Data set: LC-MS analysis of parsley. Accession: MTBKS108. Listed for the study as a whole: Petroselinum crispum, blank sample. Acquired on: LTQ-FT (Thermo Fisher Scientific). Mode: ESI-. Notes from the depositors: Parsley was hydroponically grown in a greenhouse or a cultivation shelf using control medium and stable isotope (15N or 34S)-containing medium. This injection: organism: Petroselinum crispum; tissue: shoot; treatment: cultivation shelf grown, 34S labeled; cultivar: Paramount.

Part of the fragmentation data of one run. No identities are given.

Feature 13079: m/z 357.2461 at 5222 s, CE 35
170.9786 4
201.1519 5
215.1465 5
229.1326 6
273.2982 6
285.3445 5
299.2374 6
323.2715 11
339.2454 100
341.3307 16

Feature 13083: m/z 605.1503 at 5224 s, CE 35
269.0387 100
311.1542 9
443.2576 5
455.1025 2
473.2893 28
531.1465 2
545.2551 39
558.1994 2
563.3310 73
577.2761 2

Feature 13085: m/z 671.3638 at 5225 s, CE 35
377.0313 50
447.1990 36
553.8804 42
587.2605 60
599.3234 45
625.1169 61
627.5789 100
639.3879 49
653.1988 50
656.0894 60

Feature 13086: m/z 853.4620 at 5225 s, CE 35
443.4905 31
596.4932 28
767.2660 28
774.3883 37
785.3365 34
791.7193 38
806.9965 42
807.8500 35
832.9833 48
835.4194 100

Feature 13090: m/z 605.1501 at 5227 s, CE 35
269.0423 100
311.1885 4
420.1954 3
443.2872 4
473.1991 39
545.2222 63
558.2961 3
563.3180 65
569.4862 4
587.3625 4

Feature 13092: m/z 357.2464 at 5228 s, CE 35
173.1525 3
184.9550 4
257.0880 5
271.2216 12
287.2266 5
299.1577 6
313.1143 8
323.3895 13
339.2836 100
341.2726 15

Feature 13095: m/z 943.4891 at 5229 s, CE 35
609.6845 43
627.5729 26
666.7449 33
798.8408 33
868.0536 24
881.7401 31
897.3242 100
907.2473 24
924.7403 31
925.7656 46

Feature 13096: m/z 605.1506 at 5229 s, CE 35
269.1699 100
473.2413 39
531.2441 3
545.3071 33
548.3837 3
558.3278 7
559.2890 4
560.6612 3
563.3102 56
587.2396 7

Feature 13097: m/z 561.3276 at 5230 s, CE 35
229.9783 11
381.1171 8
427.7520 10
475.9582 6
485.9208 5
499.0596 7
515.2100 100
517.3812 14
532.9861 5
543.1781 15

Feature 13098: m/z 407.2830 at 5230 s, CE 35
329.3615 1
343.3843 4
360.9623 1
389.3224 100

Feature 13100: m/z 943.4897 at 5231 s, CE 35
609.7568 29
612.9604 35
841.8921 40
843.3255 32
849.6378 28
859.7844 38
878.8441 34
881.6142 36
897.7098 100
900.0565 45

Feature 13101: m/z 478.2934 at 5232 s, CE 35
214.1337 62
388.7679 53
392.8909 52
417.2347 40
432.2446 81
459.5585 69
460.2014 54
461.4182 100
462.5623 55
463.5380 32

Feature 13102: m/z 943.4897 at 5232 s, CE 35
646.0052 28
676.2402 41
732.0866 38
855.5714 28
862.9684 82
898.1443 30
925.9833 100
926.7288 92
929.5309 34
943.4861 33

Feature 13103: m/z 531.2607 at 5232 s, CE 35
242.8211 26
354.8063 44
403.0548 41
446.9786 26
485.0475 71
487.4174 91
495.8483 94
496.4702 82
513.2559 100
514.0417 30

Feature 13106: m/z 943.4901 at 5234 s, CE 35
477.6817 54
541.6791 100
762.2514 44
800.1404 27
856.3690 46
882.2648 20
890.7290 17
898.6828 69
915.8420 22
925.1321 15

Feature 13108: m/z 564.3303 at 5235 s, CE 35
269.0961 16
270.1913 44
430.9643 3
432.1347 8
444.1319 8
504.4933 100
510.4559 4
518.6284 3
537.1079 4
546.3223 5

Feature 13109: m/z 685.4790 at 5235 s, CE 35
255.2994 38
279.3467 100
423.2972 23
479.2884 6
623.8383 6
638.2253 7
639.2733 8
649.4257 8
666.6171 7
667.3701 6

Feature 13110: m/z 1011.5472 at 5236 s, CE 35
498.7458 18
678.4547 70
680.7332 79
681.5393 59
716.1283 60
799.2729 25
938.1967 22
970.3916 18
993.5421 73
994.6569 100

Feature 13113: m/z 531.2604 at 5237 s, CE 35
418.4758 17
431.2562 20
485.3848 100
487.5251 39
495.3582 22
496.2633 87
503.4010 24
511.3670 17
512.9940 58
514.4355 18

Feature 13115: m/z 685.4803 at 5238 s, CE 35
255.3122 39
279.3326 100
423.4037 12
429.4282 4
459.2844 5
605.6321 4
612.9367 5
625.4097 8
653.6449 6
668.6147 9

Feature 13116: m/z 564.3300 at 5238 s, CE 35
269.0856 44
270.1470 64
410.3749 5
414.2707 8
431.4371 9
432.3521 5
504.3380 100
521.1826 12
545.2059 4
558.7554 4

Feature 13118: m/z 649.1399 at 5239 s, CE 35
373.4138 8
575.3085 8
602.6143 27
603.5057 10
604.8566 29
605.4569 100
606.4938 9
618.8535 9
630.3640 15
631.4309 22

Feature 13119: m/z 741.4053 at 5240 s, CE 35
279.2769 81
280.3438 47
505.4954 49
655.0947 20
673.2603 38
677.2935 41
695.3418 100
696.3659 20
697.5596 30
723.3435 53

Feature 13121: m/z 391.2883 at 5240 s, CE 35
299.2902 4
319.2326 2
331.2818 2
337.3577 3
342.9437 2
345.2274 100
346.9341 4
348.0049 2
357.1202 2
373.3592 39

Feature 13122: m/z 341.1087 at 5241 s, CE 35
101.0399 5
161.1205 11
164.0730 9
179.0621 64
208.0403 7
295.0936 16
296.8942 56
297.7789 6
299.2953 8
323.0714 100

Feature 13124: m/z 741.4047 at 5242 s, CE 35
279.3428 35
280.3332 100
477.4908 26
505.4879 50
649.6144 20
657.1040 22
681.6600 29
695.1791 87
722.9752 55
726.6920 40

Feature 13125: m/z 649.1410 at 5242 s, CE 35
477.5358 7
479.3974 6
511.6006 6
520.5888 10
603.3002 9
604.7135 7
605.3923 100
610.3895 9
612.7222 11
631.0338 10

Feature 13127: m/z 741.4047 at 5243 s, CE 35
277.7964 20
364.0247 16
412.3247 100
529.7631 16
696.4991 24
706.5590 42
710.6447 20
719.6217 26
724.5790 37
727.1152 21

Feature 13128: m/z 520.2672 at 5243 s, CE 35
152.9907 6
265.3318 4
433.3347 100
474.2775 4
475.4119 3
484.2012 2
501.3583 2
502.5101 12
503.4752 3
504.4612 4

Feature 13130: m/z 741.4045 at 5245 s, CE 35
279.2720 77
479.3849 36
505.2273 27
595.3362 25
650.4703 30
673.2104 29
677.2025 71
693.1078 28
695.1508 100
722.6136 39
